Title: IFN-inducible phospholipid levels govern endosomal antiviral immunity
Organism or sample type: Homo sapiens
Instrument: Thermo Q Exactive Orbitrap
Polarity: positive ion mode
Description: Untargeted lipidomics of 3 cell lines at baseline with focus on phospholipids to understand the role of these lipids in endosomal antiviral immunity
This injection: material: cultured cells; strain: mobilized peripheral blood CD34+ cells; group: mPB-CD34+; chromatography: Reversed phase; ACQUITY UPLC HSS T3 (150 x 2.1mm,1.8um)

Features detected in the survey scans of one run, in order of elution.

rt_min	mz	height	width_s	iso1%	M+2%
13.44	262.9978	5.3e4	3	-	-
13.44	158.0222	5.3e4	4	-	-
13.44	161.9831	5.1e4	5	-	-
13.44	279.0995	5.0e4	4	-	-
13.44	275.1147	5.0e4	6	-	-
13.44	135.0029	4.8e4	6	-	-
13.44	199.2169	4.7e4	4	-	-
13.44	279.0868	4.7e4	5	-	-
13.44	218.0236	4.7e4	3	-	-
13.44	216.0445	4.5e4	4	-	-
13.44	235.0749	4.3e4	4	-	-
13.44	164.0161	4.2e4	3	-	-
13.44	197.0333	3.6e4	4	-	-
13.44	176.1434	3.5e4	7	-	-
13.44	293.1150	3.5e4	4	-	-
13.44	349.1881	3.5e4	3	-	-
13.44	231.0860	3.5e4	4	-	-
13.44	291.1890	3.4e4	8	-	-
13.44	165.0127	3.1e4	3	-	-
13.44	412.3209	3.1e4	5	-	-
13.44	175.0176	3.1e4	4	-	-
13.44	238.0974	3.0e4	5	-	-
13.44	178.0403	2.9e4	3	-	-
13.44	175.0378	2.8e4	5	-	-
13.44	347.9589	2.6e4	4	-	-
13.44	182.0122	2.3e4	5	-	-
13.44	235.2573	2.3e4	10	-	-
13.46	324.1454	1.0e5	4	-	-
13.46	242.0362	9.3e4	5	-	-
13.46	183.0099	8.5e4	7	-	-
13.46	162.1278	7.5e4	6	-	-
13.46	288.9449	7.4e4	4	-	-
13.46	165.9654	7.2e4	5	-	-
13.46	227.0015	7.2e4	5	-	-
13.46	243.0565	6.5e4	5	-	-
13.46	250.0695	6.4e4	5	-	-
13.46	133.1356	6.2e4	10	-	-
13.46	277.1688	6.1e4	5	-	-
13.46	244.0334	6.0e4	5	-	-
13.46	143.9810	5.9e4	7	-	-
13.46	469.2919	5.8e4	3	-	-
13.46	224.0008	5.5e4	7	-	-
13.46	408.2504	5.1e4	3	-	-
13.46	180.0452	4.9e4	7	-	-
13.46	235.2220	4.6e4	9	-	-
13.46	246.0326	4.4e4	5	-	-
13.46	148.1121	4.3e4	14	-	-
13.46	244.9539	4.3e4	7	-	-
13.46	167.9641	4.2e4	5	-	-
13.46	279.1113	3.8e4	5	-	-
13.46	225.9975	3.4e4	7	-	-
13.46	360.1498	3.2e4	7	-	-
13.46	245.0538	3.2e4	5	-	-
13.46	181.9788	3.1e4	4	-	-
13.46	299.0089	3.1e4	5	-	-
13.46	394.2347	3.0e4	3	-	-
13.46	235.3370	2.9e4	13	-	-
13.46	264.2667	2.8e4	5	-	-
13.46	178.0032	2.8e4	4	-	-
13.46	284.9932	2.8e4	4	-	-
13.46	286.9569	2.7e4	5	-	-
13.46	265.9558	2.3e4	3	-	-
13.46	163.0119	2.3e4	5	-	-
13.46	159.0328	9.1e4	5	-	-
13.46	260.1533	9.1e4	5	-	-
13.46	140.9957	8.9e4	8	-	-
13.46	198.0802	8.6e4	6	-	-
13.46	441.2605	8.2e4	4	-	-
13.46	155.9954	8.0e4	5	-	-
13.46	222.0050	6.9e4	5	-	-
13.46	180.9785	6.8e4	5	-	-
13.46	181.0648	5.8e4	5	-	-
13.46	157.9746	5.8e4	5	-	-
13.46	260.0064	5.4e4	5	-	-
13.46	175.0011	5.2e4	8	-	-
13.46	279.1845	4.9e4	5	-	-
13.46	245.9715	4.6e4	5	-	-
13.46	290.9434	4.5e4	5	-	-
13.46	364.9518	4.3e4	3	-	-
13.46	175.0642	4.0e4	3	-	-
13.46	176.9832	3.9e4	6	-	-
13.46	158.0489	3.9e4	7	-	-
13.46	260.0809	3.7e4	5	-	-
13.46	241.1225	3.5e4	3	-	-
13.46	201.9756	3.4e4	4	-	-
13.46	157.9910	3.0e4	4	-	-
13.46	159.9699	2.6e4	3	-	-
13.46	177.0799	2.5e4	4	-	-
13.49	279.1479	1.0e5	5	-	-
13.49	203.1129	1.0e5	5	-	-
13.49	239.9775	9.3e4	5	-	-
13.49	164.1283	8.3e4	6	-	-
13.49	282.9494	7.9e4	5	-	-
13.49	216.0532	7.6e4	7	-	-
13.49	202.0925	7.6e4	5	-	-
13.49	197.0221	7.5e4	5	-	-
13.49	202.9942	5.1e4	5	-	-
13.49	241.0865	4.4e4	5	-	-
13.49	247.0037	4.3e4	3	-	-
13.49	258.1380	4.2e4	3	-	-
